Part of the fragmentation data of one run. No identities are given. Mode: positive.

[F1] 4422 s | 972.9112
msms = {504.542: 34, 528.574: 25, 589.600: 29, 604.471: 25, 605.610: 20, 607.954: 21, 615.618: 26, 647.876: 21, 673.681: 40, 675.633: 45, 687.709: 20, 688.583: 28, 692.500: 35, 699.792: 49, 714.779: 22, 716.589: 27, 717.665: 34, 773.768: 23, 885.763: 25, 912.940: 42, 916.133: 31, 930.734: 23, 931.926: 22, 939.290: 20, 941.133: 35, 954.072: 35, 955.077: 99, 955.878: 100}

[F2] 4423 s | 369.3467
msms = {95.084: 10, 97.100: 4, 107.084: 3, 109.100: 12, 121.100: 6, 123.115: 7, 133.099: 4, 135.115: 17, 147.115: 21, 149.130: 10, 161.130: 20, 163.146: 5, 175.146: 10, 189.161: 7, 201.161: 4, 203.176: 7, 215.176: 8, 217.192: 3, 229.191: 4, 233.223: 5, 243.207: 8, 247.238: 4, 257.223: 6, 259.238: 9, 273.254: 4, 287.269: 6, 327.074: 9, 369.346: 100}

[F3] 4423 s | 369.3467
msms = {135.036: 49, 147.087: 30, 149.098: 26, 161.087: 58, 163.135: 16, 165.093: 13, 175.137: 36, 189.128: 52, 203.163: 46, 205.194: 16, 215.120: 36, 217.133: 22, 219.204: 33, 229.212: 31, 233.218: 67, 243.178: 100, 245.263: 17, 247.239: 23, 257.280: 56, 259.229: 51, 273.241: 37, 285.248: 16, 287.341: 75, 299.329: 16, 313.249: 25, 327.253: 27, 351.274: 41, 352.271: 19}

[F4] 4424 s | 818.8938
msms = {184.214: 48, 223.203: 12, 291.235: 15, 315.112: 15, 345.351: 16, 441.365: 23, 443.427: 11, 535.772: 12, 549.520: 12, 562.618: 46, 609.403: 13, 662.546: 13, 671.481: 14, 678.471: 22, 733.846: 13, 735.040: 40, 744.611: 20, 759.865: 50, 760.836: 24, 761.645: 19, 782.425: 16, 783.738: 21, 788.635: 14, 790.819: 23, 800.640: 100, 801.825: 43, 802.495: 12, 809.911: 14}

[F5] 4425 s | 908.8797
msms = {184.098: 20, 366.264: 21, 424.367: 27, 480.176: 26, 523.443: 25, 537.689: 21, 568.758: 20, 578.140: 20, 579.675: 30, 585.325: 24, 607.751: 100, 619.504: 24, 622.683: 19, 625.603: 99, 626.577: 38, 627.646: 36, 636.822: 19, 723.396: 22, 771.088: 28, 820.784: 35, 839.425: 27, 848.585: 23, 849.682: 77, 868.063: 86, 882.013: 32, 889.946: 44, 890.914: 96, 891.988: 65}

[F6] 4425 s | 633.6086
msms = {93.069: 9, 95.084: 87, 95.998: 4, 97.100: 100, 107.084: 8, 109.100: 68, 111.115: 43, 113.095: 6, 121.099: 27, 123.115: 23, 125.132: 6, 135.115: 32, 137.130: 10, 139.113: 4, 149.131: 11, 150.876: 4, 151.145: 4, 192.173: 4, 201.156: 5, 220.256: 4, 314.138: 4, 323.151: 4, 480.516: 4, 511.089: 4}

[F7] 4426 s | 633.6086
msms = {135.159: 11, 139.084: 8, 151.112: 20, 168.930: 8, 177.081: 9, 197.203: 17, 221.210: 11, 239.215: 13, 293.251: 41, 295.201: 11, 319.385: 9, 321.348: 100, 343.348: 9, 349.127: 10, 369.429: 16, 377.361: 15, 485.655: 8, 513.364: 15, 520.735: 20, 549.475: 13, 559.400: 21, 576.442: 18, 590.363: 12, 596.920: 10, 603.588: 10, 615.573: 79, 616.628: 10, 619.425: 11}

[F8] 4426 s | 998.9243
msms = {95.084: 39, 164.878: 21, 184.070: 61, 207.965: 27, 239.069: 30, 283.761: 22, 351.056: 23, 632.963: 26, 686.546: 22, 689.703: 24, 745.506: 31, 746.503: 100}

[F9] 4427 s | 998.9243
msms = {388.101: 3, 589.643: 9, 605.577: 7, 614.747: 5, 631.479: 5, 645.608: 8, 649.953: 5, 650.864: 8, 651.787: 3, 671.801: 4, 673.812: 5, 695.726: 4, 699.801: 22, 711.450: 5, 714.786: 5, 739.580: 6, 909.929: 3, 911.320: 3, 923.357: 4, 938.336: 3, 940.214: 6, 941.236: 6, 942.922: 5, 952.127: 3, 963.905: 8, 980.470: 21, 981.217: 39, 982.073: 100}

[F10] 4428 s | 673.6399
msms = {93.069: 3, 95.084: 27, 97.064: 1, 97.100: 100, 107.084: 4, 109.100: 20, 111.115: 53, 121.100: 10, 123.115: 11, 125.131: 14, 135.115: 10, 137.131: 5, 149.130: 5, 151.146: 4, 163.146: 3, 165.161: 2, 177.162: 2, 179.178: 1, 191.176: 2, 205.192: 2, 219.207: 1, 247.239: 4, 265.249: 8, 323.289: 3, 349.342: 2, 373.377: 2, 391.388: 2, 673.641: 16}

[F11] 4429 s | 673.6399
msms = {149.049: 5, 151.142: 4, 163.099: 2, 177.179: 2, 179.199: 3, 205.223: 2, 223.149: 2, 247.306: 8, 249.286: 2, 261.129: 2, 275.278: 6, 289.359: 8, 303.327: 2, 305.371: 2, 307.251: 11, 335.390: 4, 349.356: 4, 357.331: 2, 363.311: 4, 374.351: 3, 375.404: 2, 390.767: 4, 391.410: 100, 407.448: 3, 460.440: 4, 637.416: 3, 655.729: 12, 656.592: 2}

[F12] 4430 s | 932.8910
msms = {318.045: 4, 495.193: 8, 564.596: 9, 565.692: 14, 567.669: 7, 579.616: 6, 580.602: 7, 593.777: 14, 594.916: 13, 607.690: 6, 633.671: 5, 648.648: 23, 649.799: 77, 650.828: 33, 658.690: 10, 659.588: 5, 662.770: 7, 663.806: 8, 664.738: 5, 673.707: 11, 674.673: 35, 675.803: 71, 676.663: 100, 704.155: 7, 872.160: 8, 895.182: 11, 904.000: 6, 914.970: 7}

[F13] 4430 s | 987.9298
msms = {332.074: 20, 351.342: 39, 424.710: 39, 436.362: 17, 440.395: 17, 450.250: 16, 578.257: 15, 618.786: 32, 687.676: 67, 688.749: 84, 691.761: 31, 716.696: 49, 724.528: 25, 828.783: 23, 835.615: 17, 842.789: 17, 889.732: 19, 912.214: 21, 922.034: 16, 927.754: 26, 940.791: 39, 941.463: 24, 944.310: 56, 952.753: 18, 966.390: 15, 969.246: 100, 970.887: 87, 971.570: 26}

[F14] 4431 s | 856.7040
msms = {184.104: 100, 283.857: 9, 455.947: 10, 461.315: 12, 558.658: 13, 562.620: 16, 596.495: 18, 602.394: 22, 635.350: 42, 707.726: 34, 759.125: 54, 786.636: 31, 822.316: 48, 823.033: 52, 828.110: 27, 854.938: 39}

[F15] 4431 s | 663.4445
msms = {551.448: 13, 607.406: 100, 608.479: 1, 645.643: 1}

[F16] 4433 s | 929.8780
msms = {93.068: 10, 95.084: 40, 97.100: 100, 107.084: 8, 109.100: 33, 111.115: 56, 121.099: 18, 123.115: 17, 125.095: 9, 125.131: 15, 135.115: 18, 137.130: 10, 139.110: 12, 149.130: 18, 151.146: 6, 153.125: 13, 163.146: 14, 167.140: 7, 177.161: 9, 191.177: 8, 205.192: 7, 239.234: 7, 247.238: 18, 257.244: 79, 265.249: 22, 577.511: 16, 647.627: 8, 673.646: 9}

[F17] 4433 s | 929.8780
msms = {313.267: 1, 321.274: 4, 391.443: 2, 405.313: 2, 563.592: 9, 577.570: 9, 591.607: 5, 605.801: 2, 619.712: 8, 645.830: 3, 647.629: 62, 655.737: 2, 659.678: 1, 661.650: 5, 673.668: 100, 674.763: 2, 687.764: 2, 701.637: 2, 855.896: 1, 912.001: 2}

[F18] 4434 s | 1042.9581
msms = {93.069: 4, 95.084: 33, 97.100: 23, 107.084: 4, 109.100: 28, 111.115: 15, 121.099: 16, 123.115: 14, 135.115: 19, 137.131: 8, 149.130: 8, 163.145: 4, 247.238: 10, 265.249: 26, 293.280: 12, 339.284: 5, 349.340: 8, 377.373: 14, 603.526: 20, 631.557: 69, 633.570: 5, 659.587: 40, 661.604: 4, 687.617: 31, 689.636: 4, 715.650: 64, 743.680: 100, 769.694: 7}

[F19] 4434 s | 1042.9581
msms = {396.296: 7, 603.631: 40, 605.931: 5, 631.622: 39, 633.450: 12, 634.542: 8, 655.615: 6, 659.692: 27, 661.934: 12, 687.668: 42, 693.702: 5, 703.744: 5, 715.758: 59, 743.762: 100, 770.003: 4, 862.161: 1, 899.800: 5, 944.919: 3, 987.024: 4, 996.004: 1, 1001.174: 8, 1004.826: 1, 1011.547: 12, 1015.013: 16, 1016.847: 5, 1025.245: 15, 1025.991: 52}

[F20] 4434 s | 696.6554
msms = {90.981: 17, 133.083: 33, 167.962: 17, 172.883: 19, 197.208: 17, 210.858: 18, 303.167: 18, 311.289: 100, 312.976: 20, 563.418: 19}

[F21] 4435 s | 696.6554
msms = {235.108: 19, 262.966: 13, 310.282: 9, 311.267: 27, 321.363: 12, 369.371: 42, 438.476: 17, 449.245: 16, 453.184: 12, 459.316: 9, 520.520: 9, 565.406: 19, 620.595: 25, 626.529: 10, 639.727: 11, 649.521: 12, 650.382: 13, 678.647: 43, 679.568: 100, 680.564: 20, 688.099: 10}

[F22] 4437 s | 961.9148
msms = {240.200: 12, 420.811: 4, 577.675: 7, 603.027: 4, 608.848: 9, 615.733: 7, 623.449: 4, 661.629: 10, 662.738: 20, 664.536: 9, 688.938: 12, 691.016: 13, 716.680: 4, 756.032: 6, 803.991: 7, 874.211: 16, 918.502: 19, 919.306: 9, 923.064: 11, 924.070: 17, 925.033: 10, 925.867: 20, 927.080: 7, 928.096: 5, 943.736: 16, 944.816: 26, 959.665: 18, 961.921: 100}

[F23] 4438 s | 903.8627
msms = {95.084: 15, 97.100: 37, 103.074: 5, 109.100: 15, 111.115: 20, 123.115: 5, 125.132: 8, 135.114: 6, 184.071: 15, 184.906: 3, 255.247: 3, 257.244: 100, 265.249: 5, 285.276: 9, 341.336: 7, 358.293: 4, 403.759: 3, 551.492: 7, 603.525: 17, 604.529: 34, 647.623: 8, 673.607: 4, 765.899: 3, 783.457: 3, 885.250: 4, 889.437: 3}

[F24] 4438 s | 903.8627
msms = {193.231: 1, 257.288: 6, 309.295: 3, 551.626: 8, 563.736: 16, 565.450: 5, 579.677: 6, 591.657: 6, 593.665: 4, 618.094: 1, 619.810: 12, 621.672: 6, 633.650: 4, 635.630: 5, 647.647: 100, 661.880: 3, 666.245: 1, 675.679: 5, 734.068: 2, 809.727: 2, 816.882: 1, 824.275: 3, 831.586: 2, 868.250: 2, 874.023: 2, 884.783: 3, 886.532: 4, 891.844: 1}

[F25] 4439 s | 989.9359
msms = {426.031: 16, 543.453: 16, 577.663: 29, 595.541: 16, 604.625: 23, 611.394: 26, 662.061: 37, 688.702: 20, 689.581: 16, 691.823: 25, 716.815: 33, 758.459: 27, 764.760: 32, 846.808: 20, 877.970: 28, 884.571: 26, 893.030: 19, 916.057: 25, 932.358: 28, 941.902: 33, 946.574: 21, 948.064: 19, 952.676: 31, 963.826: 36, 965.082: 34, 971.832: 100, 972.574: 27, 980.326: 25}

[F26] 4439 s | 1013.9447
msms = {390.014: 35, 426.133: 16, 507.559: 14, 630.769: 25, 659.511: 15, 685.561: 16, 689.696: 18, 690.745: 26, 712.671: 30, 713.814: 26, 714.740: 55, 718.674: 25, 739.838: 21, 743.696: 21, 804.501: 16, 816.264: 16, 821.710: 15, 868.039: 14, 933.790: 15, 937.226: 24, 953.253: 21, 953.913: 22, 955.516: 22, 977.597: 21, 984.131: 19, 995.128: 80, 996.211: 81, 996.926: 100}

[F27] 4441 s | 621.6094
msms = {95.084: 36, 97.100: 29, 99.116: 15, 106.870: 4, 109.100: 31, 111.115: 22, 113.131: 8, 116.012: 4, 123.115: 19, 125.130: 4, 127.147: 5, 134.130: 5, 137.130: 7, 141.163: 5, 179.808: 4, 211.202: 7, 232.252: 4, 239.234: 24, 253.940: 5, 257.243: 8, 297.275: 9, 332.867: 4, 399.265: 5, 399.824: 4, 433.144: 6, 496.751: 4, 509.180: 10, 621.608: 100}

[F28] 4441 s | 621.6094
msms = {127.075: 14, 141.054: 33, 154.899: 29, 169.168: 26, 183.175: 47, 211.095: 37, 225.181: 19, 235.284: 17, 253.036: 16, 255.265: 11, 263.236: 12, 271.183: 21, 281.270: 72, 291.333: 39, 309.293: 70, 334.938: 10, 351.181: 24, 365.291: 60, 427.277: 20, 509.147: 41, 528.121: 23, 561.813: 18, 565.107: 100, 566.345: 11, 593.719: 13, 603.638: 10, 604.442: 13, 609.047: 14}

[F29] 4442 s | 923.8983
msms = {297.189: 10, 411.363: 9, 530.672: 8, 537.646: 24, 538.559: 13, 555.474: 13, 566.618: 16, 585.551: 11, 595.721: 17, 606.529: 10, 611.748: 10, 623.661: 13, 639.639: 12, 640.657: 10, 649.820: 31, 650.684: 45, 677.874: 8, 724.549: 13, 725.438: 15, 854.062: 9, 863.974: 34, 865.656: 15, 888.025: 14, 896.861: 17, 905.290: 47, 906.071: 69, 907.041: 100, 908.217: 23}

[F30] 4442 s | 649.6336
msms = {95.084: 58, 96.087: 10, 97.100: 100, 98.103: 22, 99.115: 8, 109.100: 40, 110.102: 10, 111.115: 43, 112.119: 19, 113.131: 6, 121.100: 8, 123.115: 21, 125.131: 16, 135.116: 9, 137.130: 10, 150.134: 5, 184.900: 6, 221.142: 4, 239.234: 14, 297.277: 11, 320.850: 5, 436.327: 4, 475.790: 5, 577.493: 5, 609.288: 5, 649.634: 86}

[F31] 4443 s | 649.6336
msms = {141.105: 60, 155.126: 37, 169.158: 44, 170.201: 16, 177.081: 14, 197.225: 21, 205.145: 23, 221.242: 22, 225.119: 23, 239.248: 52, 275.198: 14, 281.331: 100, 310.116: 25, 337.397: 31, 366.661: 21, 369.437: 16, 374.389: 32, 378.357: 36, 392.668: 47, 409.422: 40, 429.343: 12, 462.149: 20, 574.707: 27, 586.261: 29, 589.440: 35, 593.556: 36, 631.842: 73, 632.857: 34}

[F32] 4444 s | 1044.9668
msms = {415.204: 18, 569.451: 20, 603.855: 11, 605.965: 19, 631.831: 41, 659.817: 14, 660.703: 22, 717.945: 47, 727.854: 14, 743.866: 14, 744.973: 42, 745.802: 58, 761.116: 30, 771.747: 14, 789.354: 11, 830.958: 15, 832.849: 12, 888.969: 11, 943.123: 15, 970.206: 13, 986.022: 47, 999.131: 20, 1002.116: 12, 1003.049: 12, 1012.938: 16, 1026.573: 22, 1027.190: 18, 1028.113: 100}

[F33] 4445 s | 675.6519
msms = {94.921: 3, 95.084: 51, 97.100: 100, 98.103: 8, 107.084: 7, 109.100: 32, 111.115: 46, 121.099: 20, 123.115: 15, 125.131: 11, 135.115: 16, 147.113: 4, 149.130: 10, 151.145: 6, 153.866: 3, 162.118: 3, 172.819: 4, 184.069: 4, 207.962: 5, 247.238: 4, 265.248: 11, 315.126: 3, 335.911: 4, 428.182: 4, 487.367: 3, 504.412: 4, 583.514: 3}

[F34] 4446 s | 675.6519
msms = {179.141: 12, 197.164: 35, 211.195: 16, 214.275: 8, 234.268: 10, 265.290: 25, 275.243: 10, 309.371: 9, 312.123: 11, 367.433: 12, 373.355: 23, 375.422: 38, 391.402: 46, 393.267: 14, 433.485: 18, 451.536: 13, 481.359: 11, 515.485: 8, 529.728: 17, 533.543: 8, 545.333: 17, 557.791: 13, 586.893: 9, 605.703: 11, 639.536: 25, 648.659: 12, 657.623: 100, 662.137: 29}

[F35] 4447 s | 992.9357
msms = {95.084: 51, 96.088: 12, 97.100: 29, 109.100: 41, 111.115: 17, 121.099: 9, 123.115: 20, 135.115: 14, 137.130: 11, 239.233: 12, 265.249: 20, 266.252: 12, 398.989: 16, 400.991: 17, 577.509: 35, 578.513: 79, 579.516: 60, 606.545: 31, 607.549: 30, 622.953: 10, 640.965: 23, 665.622: 9, 690.639: 20, 691.644: 46, 692.652: 82, 693.656: 100, 718.668: 60, 719.672: 83}

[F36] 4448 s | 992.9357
msms = {577.609: 30, 578.573: 82, 579.598: 61, 580.486: 3, 605.660: 16, 606.625: 39, 607.660: 27, 634.647: 2, 635.710: 3, 661.707: 2, 662.859: 2, 663.760: 5, 664.789: 8, 665.749: 14, 689.666: 8, 690.758: 38, 691.754: 53, 692.734: 96, 693.767: 100, 717.772: 16, 718.768: 70, 719.773: 75, 720.979: 4, 721.930: 3, 957.778: 2, 974.370: 3, 975.095: 7, 976.001: 20}

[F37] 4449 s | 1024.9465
msms = {613.620: 5, 626.696: 1, 639.615: 2, 641.619: 5, 647.813: 4, 669.770: 2, 673.855: 2, 675.749: 21, 677.779: 2, 678.897: 6, 679.826: 3, 697.785: 1, 701.740: 4, 725.828: 1, 737.792: 2, 738.770: 3, 739.703: 5, 740.801: 4, 741.781: 8, 742.839: 1, 751.805: 1, 765.796: 3, 767.811: 4, 912.897: 2, 981.875: 2, 989.863: 3, 1006.256: 8, 1007.973: 100}

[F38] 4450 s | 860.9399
msms = {184.126: 27, 265.153: 4, 405.383: 4, 505.368: 4, 533.499: 7, 561.758: 4, 575.519: 8, 588.490: 6, 589.665: 6, 596.376: 4, 615.749: 4, 619.996: 4, 625.520: 4, 634.388: 4, 743.825: 6, 749.011: 4, 772.868: 4, 785.902: 6, 800.657: 10, 801.920: 4, 815.976: 5, 819.108: 4, 825.009: 10, 826.176: 15, 842.637: 31, 843.829: 100, 845.297: 7, 847.136: 7}

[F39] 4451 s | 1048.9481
msms = {653.682: 16, 654.662: 22, 685.796: 18, 710.675: 22, 712.803: 17, 736.822: 20, 738.712: 17, 740.645: 28, 741.929: 10, 743.783: 11, 763.833: 19, 764.635: 11, 766.326: 21, 768.706: 12, 832.724: 14, 907.229: 12, 936.819: 13, 958.987: 42, 1007.161: 10, 1008.356: 10, 1019.815: 15, 1021.404: 13, 1030.441: 16, 1031.351: 100, 1036.227: 27, 1043.318: 11, 1045.494: 16, 1047.269: 33}

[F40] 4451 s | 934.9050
msms = {95.084: 13, 109.100: 8, 184.070: 100, 185.074: 15, 213.253: 8, 247.721: 6, 253.947: 7, 283.256: 8, 286.136: 8, 304.030: 6, 376.999: 9, 404.464: 7, 416.755: 7, 493.069: 8, 570.445: 8, 636.592: 10, 662.606: 21, 756.882: 6}

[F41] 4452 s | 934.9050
msms = {311.289: 29, 551.023: 17, 553.677: 22, 577.648: 33, 608.713: 17, 625.560: 42, 629.079: 14, 633.795: 30, 634.650: 27, 635.641: 28, 636.717: 36, 651.855: 23, 653.679: 29, 654.800: 15, 661.580: 21, 662.768: 75, 663.851: 40, 689.616: 22, 823.762: 20, 855.342: 21, 865.997: 14, 876.841: 31, 894.067: 24, 896.231: 14, 907.248: 14, 918.021: 100, 918.880: 47, 919.831: 17}

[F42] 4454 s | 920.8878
msms = {291.331: 3, 492.382: 6, 528.530: 3, 551.789: 5, 563.657: 6, 570.606: 4, 575.558: 5, 618.867: 5, 622.897: 5, 665.113: 8, 683.305: 3, 716.847: 3, 737.811: 8, 760.955: 2, 775.799: 4, 808.938: 16, 812.595: 3, 850.982: 5, 861.067: 12, 861.774: 17, 863.679: 3, 886.022: 4, 887.049: 7, 888.381: 3, 891.255: 3, 903.024: 16, 903.945: 8, 920.899: 100}

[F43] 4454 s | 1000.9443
msms = {101.918: 16, 130.959: 17, 136.095: 16, 163.849: 17, 184.071: 100, 272.262: 17, 314.088: 20, 325.008: 18, 348.846: 20, 388.021: 29, 389.029: 21, 390.030: 29, 424.005: 24, 490.443: 20, 676.436: 21, 749.228: 19, 846.187: 21}

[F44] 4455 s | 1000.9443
msms = {423.986: 9, 425.110: 9, 465.531: 6, 604.640: 11, 631.471: 7, 645.799: 8, 651.983: 6, 673.877: 9, 697.726: 11, 700.066: 13, 701.803: 50, 715.657: 11, 744.555: 7, 770.210: 8, 818.288: 6, 912.954: 7, 940.789: 11, 945.227: 7, 951.668: 7, 956.248: 7, 957.475: 8, 958.748: 16, 963.156: 8, 968.705: 6, 982.192: 32, 983.185: 49, 983.987: 100, 984.899: 6}

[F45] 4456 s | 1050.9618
msms = {438.316: 7, 631.720: 16, 654.319: 11, 696.249: 12, 735.479: 14, 742.611: 18, 766.713: 27, 768.601: 35, 784.211: 9, 794.963: 16, 822.653: 17, 853.842: 15, 855.601: 15, 881.703: 17, 944.749: 21, 963.376: 30, 974.090: 12, 987.394: 15, 988.774: 8, 990.796: 19, 991.632: 18, 1005.183: 67, 1008.305: 7, 1009.319: 36, 1023.268: 11, 1033.150: 100, 1034.059: 30, 1042.708: 49}

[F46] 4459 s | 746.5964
msms = {184.013: 100, 185.088: 5, 222.024: 1, 402.412: 1, 461.824: 2, 508.441: 1, 538.467: 1, 546.648: 3, 547.372: 14, 561.600: 2, 570.428: 1, 590.520: 1, 600.217: 2, 605.592: 9, 614.466: 1, 661.765: 2, 686.257: 5, 687.756: 1, 691.604: 1, 703.810: 3, 704.596: 3, 710.692: 2, 723.088: 3, 723.960: 2, 727.802: 14, 728.795: 7, 729.654: 8, 736.776: 2}

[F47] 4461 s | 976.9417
msms = {563.669: 7, 564.766: 5, 565.438: 3, 579.652: 4, 593.720: 4, 606.608: 7, 607.637: 4, 619.750: 5, 620.649: 5, 621.690: 7, 647.589: 7, 648.731: 17, 649.585: 10, 674.912: 4, 675.640: 5, 676.691: 15, 677.641: 24, 689.754: 3, 691.587: 4, 701.799: 4, 702.772: 26, 703.832: 54, 705.849: 3, 916.938: 4, 941.151: 3, 958.326: 3, 959.096: 18, 960.027: 100}

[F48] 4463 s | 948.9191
msms = {341.321: 17, 425.262: 13, 560.482: 15, 568.631: 31, 586.235: 10, 631.502: 10, 647.663: 22, 665.328: 16, 720.338: 24, 766.066: 16, 796.421: 5, 837.239: 59, 846.701: 9, 870.671: 9, 878.316: 30, 888.120: 17, 889.241: 35, 890.979: 40, 892.849: 21, 909.910: 22, 911.151: 11, 913.355: 30, 930.679: 80, 931.883: 100, 932.679: 4, 933.741: 40}

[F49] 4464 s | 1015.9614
msms = {330.889: 13, 390.109: 22, 449.394: 12, 453.203: 20, 566.903: 16, 604.542: 29, 687.762: 21, 688.808: 27, 713.927: 21, 715.615: 38, 716.761: 100, 718.061: 12, 718.872: 15, 883.652: 14, 936.067: 15, 942.302: 14, 954.934: 14, 955.893: 21, 956.921: 23, 958.003: 17, 962.996: 17, 971.826: 14, 979.018: 13, 980.033: 21, 997.064: 25, 998.174: 81, 999.198: 24, 1007.752: 14}

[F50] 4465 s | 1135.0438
msms = {450.367: 11, 539.791: 9, 573.003: 20, 668.510: 7, 712.742: 32, 833.900: 51, 861.830: 17, 940.388: 17, 1019.031: 16, 1037.904: 7, 1062.085: 8, 1065.308: 47, 1075.022: 14, 1078.291: 18, 1079.657: 41, 1087.288: 30, 1089.152: 14, 1090.284: 12, 1091.130: 44, 1096.272: 16, 1101.481: 9, 1102.439: 43, 1107.421: 45, 1116.066: 7, 1117.321: 100, 1118.241: 21, 1124.529: 47}

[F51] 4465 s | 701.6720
msms = {93.069: 3, 95.084: 29, 97.100: 100, 107.084: 4, 109.100: 23, 111.115: 55, 121.099: 11, 123.115: 11, 125.131: 13, 135.115: 9, 137.131: 4, 149.130: 5, 151.146: 3, 163.146: 3, 165.161: 2, 177.161: 2, 179.176: 2, 184.070: 2, 191.176: 1, 247.239: 2, 265.249: 3, 275.269: 1, 293.279: 3, 351.321: 2, 377.371: 1, 391.384: 1, 435.410: 1, 701.671: 9}

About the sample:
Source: Homo sapiens
MS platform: LTQ Orbitrap Velos
Study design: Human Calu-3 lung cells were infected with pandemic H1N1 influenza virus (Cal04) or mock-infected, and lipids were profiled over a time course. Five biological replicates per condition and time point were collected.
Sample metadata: extract: MPLEx chloroform/methanol, organic phase (lipids); material: cultured lung cells, lipid extract; method: lipidomics LC-MS/MS, positive mode, C18 column, LTQ Orbitrap Velos; strain: Calu-3; treatment: pandemic H1N1 influenza virus (Cal04); time: 12 h
Title: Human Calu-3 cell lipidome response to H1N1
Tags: omics, lipidomics, H7N9
Accession: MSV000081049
